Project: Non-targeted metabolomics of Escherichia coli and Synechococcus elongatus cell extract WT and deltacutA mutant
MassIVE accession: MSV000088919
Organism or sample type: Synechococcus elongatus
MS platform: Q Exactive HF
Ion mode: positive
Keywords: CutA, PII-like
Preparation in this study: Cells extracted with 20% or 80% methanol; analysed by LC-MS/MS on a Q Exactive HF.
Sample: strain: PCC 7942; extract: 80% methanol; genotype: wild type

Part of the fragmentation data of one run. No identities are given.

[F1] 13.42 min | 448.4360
data <- data.frame(MZ = c(57.0707, 74.0970, 89.8943, 110.1077, 171.8961, 216.8095, 216.8353, 303.3216),
  I = c(648, 10000, 544, 528, 506, 1212, 3296, 1172))

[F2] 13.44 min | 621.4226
data <- data.frame(MZ = c(74.0970, 147.1853, 183.1621, 185.1594),
  I = c(10000, 983, 5435, 1117))

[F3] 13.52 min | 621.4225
data <- data.frame(MZ = c(74.0970, 147.1857, 183.1625, 185.1595, 217.8161),
  I = c(10000, 814, 5176, 1346, 1092))

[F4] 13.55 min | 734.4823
data <- data.frame(MZ = c(74.0970, 147.1853, 183.1623, 185.1590, 192.0434, 242.0937, 341.4023, 442.3192),
  I = c(10000, 808, 3486, 3115, 684, 748, 674, 611))

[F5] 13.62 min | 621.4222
data <- data.frame(MZ = c(74.0970, 147.1852, 183.1620, 185.1588),
  I = c(10000, 859, 4419, 1149))

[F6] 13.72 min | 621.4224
data <- data.frame(MZ = c(74.0970, 147.1856, 183.1622, 185.1590, 303.3144),
  I = c(10000, 1055, 6416, 1271, 563))

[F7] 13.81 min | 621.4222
data <- data.frame(MZ = c(74.0970, 147.1852, 183.1623, 185.1592, 217.8165),
  I = c(10000, 1165, 4712, 1436, 1232))

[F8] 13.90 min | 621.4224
data <- data.frame(MZ = c(74.0970, 147.1856, 183.1622, 185.1592, 303.3239),
  I = c(10000, 1063, 5464, 1230, 461))

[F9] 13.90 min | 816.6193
data <- data.frame(MZ = c(57.0706, 74.0970, 216.9493),
  I = c(1102, 10000, 1307))

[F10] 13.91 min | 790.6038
data <- data.frame(MZ = c(57.0707, 74.0970, 217.0055),
  I = c(1133, 10000, 1519))

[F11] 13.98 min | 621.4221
data <- data.frame(MZ = c(74.0970, 147.1853, 183.1621, 185.1597),
  I = c(10000, 893, 5488, 1333))

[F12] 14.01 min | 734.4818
data <- data.frame(MZ = c(74.0970, 75.1002, 82.9859, 96.9916, 117.1171, 147.1858, 183.1622, 185.1590, 218.1843, 246.0591, 283.2259, 294.2236, 301.1994, 311.2572, 379.7877),
  I = c(10000, 474, 423, 407, 425, 1646, 4590, 4932, 2175, 432, 629, 489, 415, 886, 486))

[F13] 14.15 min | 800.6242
data <- data.frame(MZ = c(57.0705, 74.0970, 303.3119),
  I = c(1061, 10000, 454))

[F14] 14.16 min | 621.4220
data <- data.frame(MZ = c(74.0970, 147.1853, 183.1623, 185.1595, 303.3361),
  I = c(10000, 1068, 5078, 867, 527))

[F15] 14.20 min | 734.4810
data <- data.frame(MZ = c(74.0970, 75.1001, 147.1854, 183.1624, 185.1588, 224.1997, 303.3311),
  I = c(10000, 451, 1290, 4092, 4644, 424, 991))

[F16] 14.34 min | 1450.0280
data <- data.frame(MZ = c(221.0983, 313.2733, 467.2617, 495.2927, 497.3076, 721.4859, 751.5320),
  I = c(430, 554, 1450, 3640, 2090, 10000, 9956))

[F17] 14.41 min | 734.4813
data <- data.frame(MZ = c(74.0970, 94.1079, 114.9386, 147.1855, 183.1620, 185.1592, 202.1693, 317.1313, 330.8269),
  I = c(10000, 406, 433, 1567, 5234, 5093, 416, 444, 412))

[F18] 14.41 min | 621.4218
data <- data.frame(MZ = c(74.0970, 147.1856, 183.1623, 185.1589),
  I = c(10000, 1153, 5293, 1251))

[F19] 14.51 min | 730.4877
data <- data.frame(MZ = c(57.0706, 74.0970, 95.0859, 147.1853, 183.1622, 185.1586, 216.7863, 303.3148, 311.2578, 313.2736, 314.2768),
  I = c(671, 10000, 413, 1063, 8257, 1621, 1177, 401, 533, 564, 479))

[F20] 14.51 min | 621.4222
data <- data.frame(MZ = c(74.0970, 147.1854, 183.1623, 185.1587),
  I = c(10000, 936, 5571, 1198))

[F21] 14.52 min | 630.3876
data <- data.frame(MZ = c(57.0707, 60.9510, 74.0970, 303.3287, 392.0148),
  I = c(1160, 453, 10000, 690, 431))

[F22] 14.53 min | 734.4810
data <- data.frame(MZ = c(74.0970, 77.0591, 141.0085, 147.1852, 160.9509, 176.1235, 183.1618, 185.1590, 260.7573, 421.1498, 713.6395),
  I = c(10000, 572, 613, 1216, 558, 615, 5234, 4272, 667, 587, 565))

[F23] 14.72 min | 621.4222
data <- data.frame(MZ = c(74.0969, 147.1855, 183.1621, 185.1593, 216.7699),
  I = c(10000, 1124, 4460, 1235, 1415))

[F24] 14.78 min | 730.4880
data <- data.frame(MZ = c(74.0970, 147.1852, 183.1622, 185.1596),
  I = c(10000, 1213, 7578, 1484))

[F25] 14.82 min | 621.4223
data <- data.frame(MZ = c(74.0970, 147.1855, 183.1622, 185.1593, 216.7536, 216.7803),
  I = c(10000, 1085, 5957, 1477, 728, 731))

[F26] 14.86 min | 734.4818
data <- data.frame(MZ = c(55.9803, 74.0970, 147.1858, 183.1623, 185.1594, 217.1535, 435.0233, 559.4441),
  I = c(501, 10000, 1615, 6572, 4316, 3398, 566, 671))

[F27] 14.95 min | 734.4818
data <- data.frame(MZ = c(74.0969, 147.1854, 174.0475, 183.1621, 185.1593, 303.3310, 591.9235),
  I = c(10000, 1698, 521, 5850, 5054, 1569, 660))

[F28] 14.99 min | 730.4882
data <- data.frame(MZ = c(74.0970, 147.1858, 183.1621, 185.1594, 292.2274, 303.3245),
  I = c(10000, 1472, 7715, 1396, 451, 460))

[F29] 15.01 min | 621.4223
data <- data.frame(MZ = c(74.0970, 147.1850, 183.1621, 185.1592),
  I = c(10000, 1101, 5645, 1335))

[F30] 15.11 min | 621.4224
data <- data.frame(MZ = c(74.0970, 147.1852, 183.1623, 185.1588),
  I = c(10000, 1050, 5171, 1168))

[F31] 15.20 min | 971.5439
data <- data.frame(MZ = c(97.0290, 405.1393, 497.3103, 657.3423, 659.3597, 751.5292, 913.5851),
  I = c(410, 544, 815, 1248, 2114, 536, 10000))

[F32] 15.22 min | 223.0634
data <- data.frame(MZ = c(56.9656, 63.9952, 91.0580, 131.0016, 149.0118, 167.0223, 207.0325, 223.0639),
  I = c(2039, 1061, 1321, 2825, 10000, 2817, 1209, 1405))

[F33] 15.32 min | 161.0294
data <- data.frame(MZ = c(85.0139, 103.0245, 105.0037, 105.0700, 115.0242, 121.0344, 133.0346, 133.0650, 151.0451, 151.9412, 156.0511, 161.0295),
  I = c(555, 1851, 432, 422, 443, 1055, 10000, 2306, 4646, 1163, 421, 7388))

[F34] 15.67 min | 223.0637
data <- data.frame(MZ = c(56.9655, 73.0474, 91.0575, 98.9756, 100.9916, 112.9915, 131.0016, 149.0120, 167.0226, 172.0282),
  I = c(1852, 401, 514, 572, 617, 483, 4224, 10000, 2372, 928))

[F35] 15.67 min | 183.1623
data <- data.frame(MZ = c(57.0707, 72.9379, 74.0969, 102.9487, 113.9643, 116.9660, 131.9742, 132.9590, 155.9747, 164.9852, 170.9772, 171.9420, 177.9561),
  I = c(1171, 495, 10000, 900, 1302, 471, 461, 660, 2520, 515, 469, 431, 1084))

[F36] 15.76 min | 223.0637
data <- data.frame(MZ = c(56.9655, 73.0473, 91.0575, 98.9754, 100.9910, 112.9910, 131.0017, 149.0122, 167.0228, 172.0272, 190.0385, 207.0336, 209.0111, 223.0664),
  I = c(2119, 704, 527, 468, 718, 826, 5396, 10000, 3259, 597, 508, 468, 643, 828))

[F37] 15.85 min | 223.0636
data <- data.frame(MZ = c(56.9654, 73.0475, 91.0579, 100.9914, 112.9918, 131.0015, 149.0121, 167.0226, 172.0280, 209.0113, 223.0664),
  I = c(2017, 486, 614, 525, 509, 4612, 10000, 2625, 748, 732, 643))

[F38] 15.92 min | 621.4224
data <- data.frame(MZ = c(64.0669, 74.0971, 92.9373, 147.1860, 183.1624, 185.1594, 224.2532, 362.2753, 371.0573, 405.4955),
  I = c(517, 10000, 577, 1074, 6191, 1069, 1027, 643, 538, 570))

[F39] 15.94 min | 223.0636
data <- data.frame(MZ = c(56.9654, 73.0474, 84.8867, 91.0576, 100.9915, 112.9910, 131.0016, 149.0122, 167.0226, 207.0321, 209.0106, 223.0671),
  I = c(2135, 541, 419, 519, 750, 769, 4082, 10000, 2737, 674, 747, 664))

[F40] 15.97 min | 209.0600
data <- data.frame(MZ = c(117.0122, 123.0235, 135.0237, 153.0345, 173.0384, 191.0478, 209.0620),
  I = c(2192, 4829, 10000, 4045, 3252, 1946, 3726))

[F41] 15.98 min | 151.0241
data <- data.frame(MZ = c(95.0856, 105.0695, 109.0646, 109.1006, 151.0242),
  I = c(4685, 4055, 3667, 2443, 10000))

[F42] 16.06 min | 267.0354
data <- data.frame(MZ = c(73.0474, 91.0578, 211.0269, 225.0419, 227.0222, 229.0014, 247.0121, 248.9890, 251.0043, 252.9831, 265.0192, 267.0347),
  I = c(10000, 8906, 611, 584, 1153, 3861, 499, 471, 821, 2785, 2442, 2174))

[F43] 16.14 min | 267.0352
data <- data.frame(MZ = c(73.0474, 91.0578, 211.0269, 225.0425, 227.0219, 229.0013, 247.0123, 248.9882, 251.0045, 252.9831, 265.0194, 267.0349),
  I = c(10000, 8722, 659, 576, 1131, 3471, 477, 473, 694, 2683, 2355, 1944))

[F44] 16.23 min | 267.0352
data <- data.frame(MZ = c(73.0474, 91.0578, 114.0734, 211.0273, 225.0423, 227.0222, 229.0014, 247.0113, 248.9887, 251.0036, 252.9832, 265.0194, 267.0345),
  I = c(10000, 8725, 524, 595, 777, 1044, 3947, 564, 413, 818, 2825, 2380, 2255))

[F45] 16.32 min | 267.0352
data <- data.frame(MZ = c(73.0474, 91.0578, 114.0740, 211.0280, 225.0424, 227.0223, 229.0016, 247.0117, 248.9900, 251.0044, 252.9832, 265.0193, 267.0348),
  I = c(10000, 9205, 479, 498, 477, 1002, 3805, 586, 512, 849, 2842, 2511, 2256))

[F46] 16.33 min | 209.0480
data <- data.frame(MZ = c(59.9974, 125.0825, 167.0546, 207.0328, 209.0471),
  I = c(1718, 4958, 1846, 3237, 10000))

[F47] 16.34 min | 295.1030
data <- data.frame(MZ = c(59.0911, 73.0474, 91.0577, 128.8638, 153.1099, 225.0427, 227.0414, 259.9232, 265.0208, 266.9987, 281.0513, 283.0304, 285.0095),
  I = c(511, 2698, 2352, 504, 503, 960, 552, 631, 816, 4155, 1470, 10000, 905))

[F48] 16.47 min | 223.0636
data <- data.frame(MZ = c(56.9655, 73.0474, 91.0578, 93.0545, 100.9912, 112.9908, 131.0015, 149.0121, 164.9843, 167.0224, 172.0275, 207.0325, 209.0118, 223.0656),
  I = c(1726, 1709, 2306, 806, 652, 612, 4651, 10000, 2192, 2654, 643, 1473, 2365, 3760))

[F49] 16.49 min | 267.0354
data <- data.frame(MZ = c(73.0474, 91.0578, 114.0733, 149.0121, 211.0267, 225.0426, 227.0224, 229.0014, 247.0124, 248.9890, 251.0048, 252.9827, 265.0194, 267.0351),
  I = c(10000, 8501, 587, 517, 655, 659, 1022, 3620, 565, 408, 597, 2647, 2162, 2191))

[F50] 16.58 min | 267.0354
data <- data.frame(MZ = c(73.0474, 91.0578, 114.0737, 211.0269, 225.0424, 227.0222, 229.0014, 247.0119, 248.9881, 251.0044, 252.9831, 265.0192, 267.0350),
  I = c(10000, 8270, 493, 684, 601, 1004, 3560, 695, 529, 883, 2612, 2212, 2024))

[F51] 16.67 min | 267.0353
data <- data.frame(MZ = c(73.0474, 91.0578, 211.0269, 225.0418, 227.0222, 229.0016, 247.0109, 248.9894, 251.0039, 252.9832, 265.0197, 267.0346),
  I = c(10000, 7920, 435, 648, 1000, 3030, 455, 445, 658, 2351, 2255, 2134))

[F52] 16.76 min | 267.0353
data <- data.frame(MZ = c(73.0474, 91.0578, 211.0279, 225.0432, 227.0224, 229.0013, 247.0118, 248.9881, 251.0037, 252.9831, 265.0193, 267.0346),
  I = c(10000, 8388, 496, 600, 1085, 3828, 533, 639, 915, 2800, 2388, 2205))

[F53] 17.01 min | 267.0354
data <- data.frame(MZ = c(73.0474, 91.0578, 114.0737, 149.0125, 211.0272, 225.0432, 227.0224, 229.0013, 247.0121, 248.9878, 251.0046, 252.9830, 265.0198, 267.0349),
  I = c(10000, 8718, 469, 505, 548, 688, 1237, 3501, 492, 628, 893, 2791, 2413, 1931))

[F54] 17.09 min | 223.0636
data <- data.frame(MZ = c(56.9654, 73.0474, 91.0578, 93.0548, 98.9755, 100.9911, 112.9912, 131.0016, 149.0121, 167.0228, 172.0278, 207.0327, 209.0117, 219.9067, 223.0662),
  I = c(1959, 1092, 1355, 487, 578, 757, 714, 5088, 10000, 2339, 687, 1021, 1088, 451, 2202))

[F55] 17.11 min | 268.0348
data <- data.frame(MZ = c(71.0059, 71.0103, 73.0474, 74.0474, 74.0514, 91.0578, 92.0572, 219.8804, 219.9034, 228.0220, 229.0011, 230.0005, 249.9903, 252.0044, 252.9825, 253.9828, 266.0208, 268.0354),
  I = c(1401, 691, 10000, 2418, 985, 9178, 870, 1048, 849, 1351, 1584, 3736, 746, 930, 752, 3008, 3254, 2890))

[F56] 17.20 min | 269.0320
data <- data.frame(MZ = c(73.0473, 74.0466, 75.0440, 91.0578, 92.0568, 93.0543, 196.8661, 219.8867, 228.9984, 229.0200, 230.9971, 252.9982, 254.9826, 267.0195, 269.0348),
  I = c(10000, 588, 1967, 9155, 616, 2451, 640, 2010, 1016, 772, 2986, 1038, 3081, 2739, 1580))

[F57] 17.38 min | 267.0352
data <- data.frame(MZ = c(73.0474, 91.0578, 114.0736, 211.0271, 225.0426, 227.0222, 229.0013, 248.9886, 251.0047, 252.9832, 265.0198, 267.0347),
  I = c(10000, 8830, 427, 641, 519, 1063, 3542, 568, 701, 2453, 2003, 1984))

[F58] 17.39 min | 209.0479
data <- data.frame(MZ = c(111.0667, 125.0822, 167.0913, 207.0325, 209.0472),
  I = c(4946, 10000, 1770, 3769, 8672))

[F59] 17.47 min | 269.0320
data <- data.frame(MZ = c(65.0527, 73.0475, 75.0260, 75.0442, 91.0578, 92.0569, 93.0543, 177.0963, 197.9139, 229.0002, 229.0229, 230.9988, 250.9850, 253.0011, 253.9744, 254.9837, 267.0180, 269.0347),
  I = c(487, 10000, 429, 2879, 8833, 822, 2056, 443, 460, 1013, 712, 2831, 946, 869, 468, 3298, 1970, 1350))

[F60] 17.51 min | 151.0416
data <- data.frame(MZ = c(50.9271, 81.0705, 95.0859, 100.9362, 104.9098, 105.0698, 107.0852, 123.0813, 151.0409),
  I = c(3843, 6499, 9360, 9507, 4604, 4656, 4634, 4917, 10000))
